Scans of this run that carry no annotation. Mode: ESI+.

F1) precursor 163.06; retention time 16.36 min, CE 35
m/z (Th) | I
162.58 | 1.000
163.54 | 0.203

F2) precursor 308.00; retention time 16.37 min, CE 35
m/z (Th) | I
290.80 | 1.000
271.28 | 0.235
248.78 | 0.078
292.70 | 0.073
277.75 | 0.023
259.78 | 0.019

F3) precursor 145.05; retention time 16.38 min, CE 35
m/z (Th) | I
134.82 | 1.000
140.91 | 0.832

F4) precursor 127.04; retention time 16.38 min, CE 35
m/z (Th) | I
126.65 | 1.000

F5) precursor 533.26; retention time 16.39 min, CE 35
m/z (Th) | I
370.48 | 1.000
208.69 | 0.166
190.63 | 0.017
352.58 | 0.010

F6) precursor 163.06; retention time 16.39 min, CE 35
m/z (Th) | I
160.06 | 1.000
154.83 | 0.403

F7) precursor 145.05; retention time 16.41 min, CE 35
m/z (Th) | I
144.53 | 1.000

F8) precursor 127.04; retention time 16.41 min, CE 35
m/z (Th) | I
126.61 | 1.000

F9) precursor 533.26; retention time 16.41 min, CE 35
m/z (Th) | I
370.64 | 1.000
208.75 | 0.208
370.00 | 0.149
190.78 | 0.022
352.68 | 0.011

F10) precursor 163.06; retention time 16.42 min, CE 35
m/z (Th) | I
144.49 | 1.000

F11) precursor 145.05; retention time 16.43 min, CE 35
m/z (Th) | I
144.54 | 1.000

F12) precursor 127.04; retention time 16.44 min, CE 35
m/z (Th) | I
126.66 | 1.000

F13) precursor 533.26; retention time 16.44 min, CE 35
m/z (Th) | I
370.55 | 1.000
208.69 | 0.192
190.73 | 0.023

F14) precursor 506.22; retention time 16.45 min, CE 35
m/z (Th) | I
324.47 | 1.000
164.61 | 0.221
488.04 | 0.100
326.28 | 0.094
308.56 | 0.045
288.58 | 0.037
290.77 | 0.035
162.61 | 0.034
487.13 | 0.024
270.64 | 0.021

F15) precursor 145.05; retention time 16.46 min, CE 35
m/z (Th) | I
144.65 | 1.000
142.83 | 0.001

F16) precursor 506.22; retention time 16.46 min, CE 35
m/z (Th) | I
324.50 | 1.000
164.72 | 0.222
487.88 | 0.108
326.27 | 0.066
290.61 | 0.051
288.56 | 0.049
308.60 | 0.043
270.71 | 0.024
162.53 | 0.024
325.51 | 0.023

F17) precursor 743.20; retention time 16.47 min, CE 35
m/z (Th) | I
302.65 | 1.000
610.47 | 0.603
464.60 | 0.171
596.70 | 0.078
448.69 | 0.056
580.50 | 0.047
434.67 | 0.032
596.06 | 0.022
278.66 | 0.016
724.67 | 0.016

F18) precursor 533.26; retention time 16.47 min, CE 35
m/z (Th) | I
370.51 | 1.000
208.77 | 0.210
190.79 | 0.020

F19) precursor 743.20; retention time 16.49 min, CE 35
m/z (Th) | I
302.64 | 1.000
610.52 | 0.501
464.52 | 0.146
596.57 | 0.114
448.46 | 0.065
609.90 | 0.060
434.76 | 0.051
580.61 | 0.042
278.63 | 0.018
724.63 | 0.012

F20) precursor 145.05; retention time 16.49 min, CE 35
m/z (Th) | I
144.54 | 1.000

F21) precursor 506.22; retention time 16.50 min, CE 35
m/z (Th) | I
324.53 | 1.000
164.58 | 0.209
488.03 | 0.084
326.41 | 0.068
288.46 | 0.042
308.72 | 0.036
290.78 | 0.029
270.62 | 0.027
162.60 | 0.025
325.49 | 0.024

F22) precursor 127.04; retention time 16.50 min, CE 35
m/z (Th) | I
126.52 | 1.000

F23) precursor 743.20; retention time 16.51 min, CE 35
m/z (Th) | I
302.62 | 1.000
610.47 | 0.565
464.56 | 0.150
596.55 | 0.101
448.55 | 0.074
434.75 | 0.049
580.71 | 0.037
278.68 | 0.020
595.85 | 0.015
578.72 | 0.012

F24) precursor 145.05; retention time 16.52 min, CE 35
m/z (Th) | I
144.63 | 1.000

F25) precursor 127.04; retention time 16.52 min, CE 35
m/z (Th) | I
126.49 | 1.000
127.52 | 0.013

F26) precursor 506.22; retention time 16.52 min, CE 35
m/z (Th) | I
324.50 | 1.000
164.63 | 0.217
487.68 | 0.085
326.33 | 0.070
308.63 | 0.053
290.70 | 0.040
288.67 | 0.035
488.53 | 0.032
162.48 | 0.031
270.67 | 0.022

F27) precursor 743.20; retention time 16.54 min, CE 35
m/z (Th) | I
302.66 | 1.000
610.47 | 0.545
464.60 | 0.151
596.72 | 0.089
448.44 | 0.065
580.41 | 0.046
434.74 | 0.045
278.61 | 0.021
596.03 | 0.017
724.59 | 0.011

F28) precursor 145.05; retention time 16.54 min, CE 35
m/z (Th) | I
144.56 | 1.000

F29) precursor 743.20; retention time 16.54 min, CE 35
m/z (Th) | I
302.61 | 1.000
303.63 | 0.957
611.47 | 0.771
610.64 | 0.199
597.51 | 0.162
465.66 | 0.151
464.59 | 0.099
435.64 | 0.064
448.87 | 0.053
596.58 | 0.050

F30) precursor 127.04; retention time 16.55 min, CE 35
m/z (Th) | I
126.64 | 1.000

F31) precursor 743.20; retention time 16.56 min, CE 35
m/z (Th) | I
302.63 | 1.000
610.48 | 0.531
464.51 | 0.150
596.43 | 0.118
448.50 | 0.076
434.74 | 0.041
580.70 | 0.037
609.88 | 0.035
278.68 | 0.020
652.70 | 0.010

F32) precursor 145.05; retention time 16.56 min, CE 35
m/z (Th) | I
144.48 | 1.000

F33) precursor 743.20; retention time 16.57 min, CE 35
m/z (Th) | I
302.67 | 1.000
303.54 | 0.836
611.53 | 0.665
610.63 | 0.176
465.66 | 0.152
597.72 | 0.147
464.63 | 0.096
449.54 | 0.072
448.57 | 0.067
581.70 | 0.067

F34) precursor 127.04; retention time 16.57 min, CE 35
m/z (Th) | I
117.89 | 1.000

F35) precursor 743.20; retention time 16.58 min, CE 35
m/z (Th) | I
302.64 | 1.000
610.59 | 0.489
464.59 | 0.146
596.63 | 0.093
609.97 | 0.062
448.52 | 0.062
434.63 | 0.043
580.58 | 0.033
278.68 | 0.021

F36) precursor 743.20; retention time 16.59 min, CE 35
m/z (Th) | I
302.64 | 1.000
303.65 | 0.848
611.47 | 0.773
610.67 | 0.177
597.57 | 0.177
465.61 | 0.141
464.57 | 0.096
449.63 | 0.079
581.59 | 0.050
435.84 | 0.048

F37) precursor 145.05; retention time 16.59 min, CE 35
m/z (Th) | I
144.69 | 1.000

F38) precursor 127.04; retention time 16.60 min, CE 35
m/z (Th) | I
114.98 | 1.000

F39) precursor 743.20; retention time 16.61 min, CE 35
m/z (Th) | I
302.67 | 1.000
610.45 | 0.572
464.54 | 0.146
596.54 | 0.094
448.58 | 0.056
434.71 | 0.048
580.53 | 0.046
278.70 | 0.024
724.66 | 0.016
595.87 | 0.011

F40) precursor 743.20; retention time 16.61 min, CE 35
m/z (Th) | I
302.62 | 1.000
303.67 | 0.932
611.53 | 0.780
465.57 | 0.206
610.64 | 0.201
597.66 | 0.168
464.55 | 0.086
581.40 | 0.077
596.69 | 0.071
448.43 | 0.067

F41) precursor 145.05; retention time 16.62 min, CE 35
m/z (Th) | I
144.51 | 1.000

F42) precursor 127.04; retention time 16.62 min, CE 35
m/z (Th) | I
126.54 | 1.000

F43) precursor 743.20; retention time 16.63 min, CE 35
m/z (Th) | I
302.63 | 1.000
610.54 | 0.546
464.61 | 0.132
596.54 | 0.112
448.48 | 0.066
609.92 | 0.062
580.53 | 0.040
434.71 | 0.038
278.63 | 0.017
463.99 | 0.014

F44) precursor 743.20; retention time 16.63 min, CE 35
m/z (Th) | I
302.66 | 1.000
303.69 | 0.741
611.51 | 0.700
465.61 | 0.164
597.68 | 0.152
610.49 | 0.150
464.57 | 0.092
435.75 | 0.063
449.60 | 0.059
596.60 | 0.052

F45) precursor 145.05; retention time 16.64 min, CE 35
m/z (Th) | I
144.57 | 1.000

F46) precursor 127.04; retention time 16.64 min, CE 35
m/z (Th) | I
126.61 | 1.000

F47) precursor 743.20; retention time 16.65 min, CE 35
m/z (Th) | I
302.66 | 1.000
610.45 | 0.545
464.69 | 0.153
596.68 | 0.097
448.64 | 0.061
434.75 | 0.057
580.58 | 0.034
278.66 | 0.021
724.59 | 0.016
596.03 | 0.014

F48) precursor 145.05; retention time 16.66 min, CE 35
m/z (Th) | I
144.67 | 1.000

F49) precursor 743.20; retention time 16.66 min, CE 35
m/z (Th) | I
302.65 | 1.000
303.60 | 0.751
611.51 | 0.685
610.61 | 0.221
465.53 | 0.161
597.63 | 0.135
464.58 | 0.093
596.63 | 0.063
449.54 | 0.052
435.73 | 0.050

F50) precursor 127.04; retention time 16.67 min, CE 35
m/z (Th) | I
116.13 | 1.000

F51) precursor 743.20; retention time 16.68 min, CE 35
m/z (Th) | I
302.61 | 1.000
610.46 | 0.562
464.53 | 0.145
596.55 | 0.100
448.45 | 0.069
434.70 | 0.052
580.55 | 0.042
278.64 | 0.020
724.61 | 0.014

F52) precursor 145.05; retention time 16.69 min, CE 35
m/z (Th) | I
144.57 | 1.000

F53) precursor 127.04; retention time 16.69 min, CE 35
m/z (Th) | I
126.62 | 1.000

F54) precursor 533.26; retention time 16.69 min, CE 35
m/z (Th) | I
370.56 | 1.000
208.57 | 0.240
369.75 | 0.174
190.61 | 0.042
514.58 | 0.039
352.67 | 0.013

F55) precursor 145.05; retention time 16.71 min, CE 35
m/z (Th) | I
144.70 | 1.000

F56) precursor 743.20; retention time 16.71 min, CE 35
m/z (Th) | I
302.64 | 1.000
610.46 | 0.533
464.54 | 0.134
596.57 | 0.096
448.57 | 0.054
434.64 | 0.045
580.55 | 0.041
278.65 | 0.013

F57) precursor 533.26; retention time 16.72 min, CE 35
m/z (Th) | I
370.39 | 1.000
208.56 | 0.243
369.75 | 0.136
514.63 | 0.042
190.68 | 0.042
352.51 | 0.020
496.38 | 0.011
368.67 | 0.010

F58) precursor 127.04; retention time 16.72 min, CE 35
m/z (Th) | I
126.59 | 1.000

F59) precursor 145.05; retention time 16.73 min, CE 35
m/z (Th) | I
144.67 | 1.000

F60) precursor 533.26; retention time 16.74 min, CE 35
m/z (Th) | I
370.44 | 1.000
208.61 | 0.245
369.65 | 0.132
532.95 | 0.055
190.69 | 0.036
514.60 | 0.033
352.62 | 0.018

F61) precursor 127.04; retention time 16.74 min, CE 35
m/z (Th) | I
126.69 | 1.000

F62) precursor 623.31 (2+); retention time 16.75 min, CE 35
m/z (Th) | I
773.04 | 1.000
771.97 | 0.968
623.00 | 0.406
456.41 | 0.240
609.83 | 0.233
614.17 | 0.183
755.21 | 0.164
610.87 | 0.163
294.65 | 0.161
753.98 | 0.143

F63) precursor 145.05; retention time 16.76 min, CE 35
m/z (Th) | I
108.92 | 1.000

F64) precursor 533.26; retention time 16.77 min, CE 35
m/z (Th) | I
370.40 | 1.000
208.58 | 0.240
369.55 | 0.128
514.46 | 0.047
190.60 | 0.037

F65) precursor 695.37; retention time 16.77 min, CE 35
m/z (Th) | I
694.97 | 1.000

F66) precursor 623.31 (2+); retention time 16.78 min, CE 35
m/z (Th) | I
772.87 | 1.000
771.89 | 0.802
622.92 | 0.340
614.08 | 0.206
611.07 | 0.159
456.37 | 0.150
755.07 | 0.144
294.46 | 0.133
609.93 | 0.132
754.19 | 0.100

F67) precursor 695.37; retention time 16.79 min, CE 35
m/z (Th) | I
694.97 | 1.000

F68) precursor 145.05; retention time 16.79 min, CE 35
m/z (Th) | I
144.56 | 1.000

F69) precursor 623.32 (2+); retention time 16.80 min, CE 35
m/z (Th) | I
772.00 | 1.000
772.99 | 0.325
609.90 | 0.222
294.63 | 0.162
456.41 | 0.143
532.59 | 0.078
613.76 | 0.065
755.19 | 0.064
754.06 | 0.061
324.63 | 0.051

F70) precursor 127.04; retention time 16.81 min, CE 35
m/z (Th) | I
126.60 | 1.000

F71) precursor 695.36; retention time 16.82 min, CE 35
m/z (Th) | I
695.03 | 1.000

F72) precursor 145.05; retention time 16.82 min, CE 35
m/z (Th) | I
144.56 | 1.000

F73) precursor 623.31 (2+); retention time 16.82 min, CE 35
m/z (Th) | I
771.98 | 1.000
772.94 | 0.274
456.38 | 0.238
609.92 | 0.196
294.60 | 0.115
611.11 | 0.068
754.13 | 0.046
613.96 | 0.046
531.98 | 0.040
532.87 | 0.039

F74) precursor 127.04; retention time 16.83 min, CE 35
m/z (Th) | I
126.52 | 1.000

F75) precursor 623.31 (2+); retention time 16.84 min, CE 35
m/z (Th) | I
771.97 | 1.000
773.03 | 0.348
456.29 | 0.233
609.99 | 0.199
294.58 | 0.142
611.06 | 0.061
754.22 | 0.056
532.44 | 0.052
613.76 | 0.046
324.57 | 0.040

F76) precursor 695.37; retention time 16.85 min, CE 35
m/z (Th) | I
694.96 | 1.000

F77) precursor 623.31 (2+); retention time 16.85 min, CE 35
m/z (Th) | I
772.96 | 1.000
771.97 | 0.891
609.96 | 0.210
456.39 | 0.181
610.97 | 0.152
294.59 | 0.128
533.34 | 0.077
457.47 | 0.063
774.05 | 0.062
754.07 | 0.060

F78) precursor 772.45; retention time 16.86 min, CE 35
m/z (Th) | I
754.08 | 1.000
755.02 | 0.341
592.04 | 0.034
593.10 | 0.016

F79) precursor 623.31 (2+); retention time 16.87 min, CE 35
m/z (Th) | I
771.98 | 1.000
773.06 | 0.266
456.38 | 0.171
609.91 | 0.155
294.59 | 0.146
611.00 | 0.077
533.03 | 0.050
324.44 | 0.044
613.78 | 0.044
532.33 | 0.037

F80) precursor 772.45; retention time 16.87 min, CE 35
m/z (Th) | I
754.03 | 1.000
755.01 | 0.402
592.04 | 0.042
593.01 | 0.014
574.96 | 0.012

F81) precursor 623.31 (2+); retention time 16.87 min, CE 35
m/z (Th) | I
772.96 | 1.000
771.96 | 0.876
456.35 | 0.207
609.94 | 0.190
611.01 | 0.157
294.58 | 0.139
533.21 | 0.084
457.37 | 0.075
754.05 | 0.064
614.23 | 0.051

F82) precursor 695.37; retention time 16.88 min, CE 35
m/z (Th) | I
694.96 | 1.000

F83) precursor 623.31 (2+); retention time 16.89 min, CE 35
m/z (Th) | I
771.97 | 1.000
773.00 | 0.333
609.90 | 0.215
456.33 | 0.203
294.50 | 0.120
611.03 | 0.068
532.84 | 0.056
324.55 | 0.033
613.56 | 0.031
591.97 | 0.027

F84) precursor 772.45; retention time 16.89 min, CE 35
m/z (Th) | I
754.02 | 1.000
755.08 | 0.335
592.02 | 0.033
593.03 | 0.012
610.04 | 0.011

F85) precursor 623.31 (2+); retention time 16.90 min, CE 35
m/z (Th) | I
772.95 | 1.000
771.95 | 0.937
609.95 | 0.222
456.38 | 0.191
610.97 | 0.139
294.52 | 0.115
533.43 | 0.065
457.39 | 0.059
754.03 | 0.057
774.07 | 0.050

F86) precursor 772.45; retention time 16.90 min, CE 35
m/z (Th) | I
755.07 | 1.000
756.13 | 0.219
593.09 | 0.030
592.10 | 0.011

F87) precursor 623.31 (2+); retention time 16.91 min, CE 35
m/z (Th) | I
771.95 | 1.000
772.96 | 0.607
609.94 | 0.227
456.40 | 0.188
294.56 | 0.162
611.02 | 0.097
532.64 | 0.069
614.25 | 0.068
455.69 | 0.043
754.11 | 0.038

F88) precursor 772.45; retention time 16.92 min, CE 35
m/z (Th) | I
754.05 | 1.000
755.08 | 0.393
592.01 | 0.036
592.99 | 0.012

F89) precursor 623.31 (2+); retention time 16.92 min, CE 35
m/z (Th) | I
772.98 | 1.000
772.02 | 0.978
609.96 | 0.255
456.26 | 0.210
611.01 | 0.199
294.55 | 0.154
773.95 | 0.096
457.41 | 0.079
754.07 | 0.060
533.53 | 0.060

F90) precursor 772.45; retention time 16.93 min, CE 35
m/z (Th) | I
755.04 | 1.000
756.07 | 0.182
593.08 | 0.031

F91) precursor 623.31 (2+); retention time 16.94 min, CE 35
m/z (Th) | I
771.99 | 1.000
772.97 | 0.418
294.50 | 0.199
456.37 | 0.181
609.96 | 0.181
622.94 | 0.073
611.02 | 0.053
613.79 | 0.051
324.53 | 0.048
455.67 | 0.039

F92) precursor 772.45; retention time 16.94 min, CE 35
m/z (Th) | I
754.09 | 1.000
755.05 | 0.310
592.06 | 0.034
593.08 | 0.011

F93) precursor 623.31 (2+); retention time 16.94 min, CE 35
m/z (Th) | I
771.99 | 1.000
773.01 | 0.975
609.91 | 0.211
456.42 | 0.207
610.99 | 0.179
294.54 | 0.156
533.25 | 0.072
457.46 | 0.065
324.57 | 0.055
455.74 | 0.050

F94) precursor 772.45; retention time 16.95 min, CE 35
m/z (Th) | I
755.07 | 1.000
756.14 | 0.153
593.10 | 0.031

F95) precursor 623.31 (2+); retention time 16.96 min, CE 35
m/z (Th) | I
772.05 | 1.000
773.02 | 0.300
609.95 | 0.204
456.43 | 0.160
294.55 | 0.088
532.82 | 0.079
610.96 | 0.065
324.58 | 0.053
613.46 | 0.050
455.71 | 0.044

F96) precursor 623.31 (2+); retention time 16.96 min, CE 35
m/z (Th) | I
772.97 | 1.000
771.96 | 0.824
456.30 | 0.245
610.99 | 0.156
294.50 | 0.156
609.97 | 0.151
533.10 | 0.088
457.47 | 0.069
773.99 | 0.047
753.97 | 0.046

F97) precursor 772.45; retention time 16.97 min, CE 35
m/z (Th) | I
754.04 | 1.000
755.03 | 0.323
591.98 | 0.033
593.01 | 0.013

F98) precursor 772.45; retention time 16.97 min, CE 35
m/z (Th) | I
755.08 | 1.000
756.05 | 0.213
593.04 | 0.028

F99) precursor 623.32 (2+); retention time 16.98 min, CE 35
m/z (Th) | I
771.97 | 1.000
772.94 | 0.489
456.28 | 0.234
609.92 | 0.223
294.51 | 0.190
532.70 | 0.105
324.56 | 0.089
611.08 | 0.083
613.76 | 0.076
754.05 | 0.064

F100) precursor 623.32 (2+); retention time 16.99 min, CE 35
m/z (Th) | I
772.97 | 1.000
771.97 | 0.753
456.23 | 0.200
609.92 | 0.164
611.06 | 0.160
294.55 | 0.126
532.80 | 0.090
457.38 | 0.073
614.06 | 0.056
533.50 | 0.047

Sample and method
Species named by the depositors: Solanum lycopersicum
MS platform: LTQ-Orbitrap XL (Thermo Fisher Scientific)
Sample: tissue: fruit; dev stage: stage 4 fruit; ecotype: Micro-Tom; cultivar: Micro-Tom; organism: Solanum lycopersicum
Study: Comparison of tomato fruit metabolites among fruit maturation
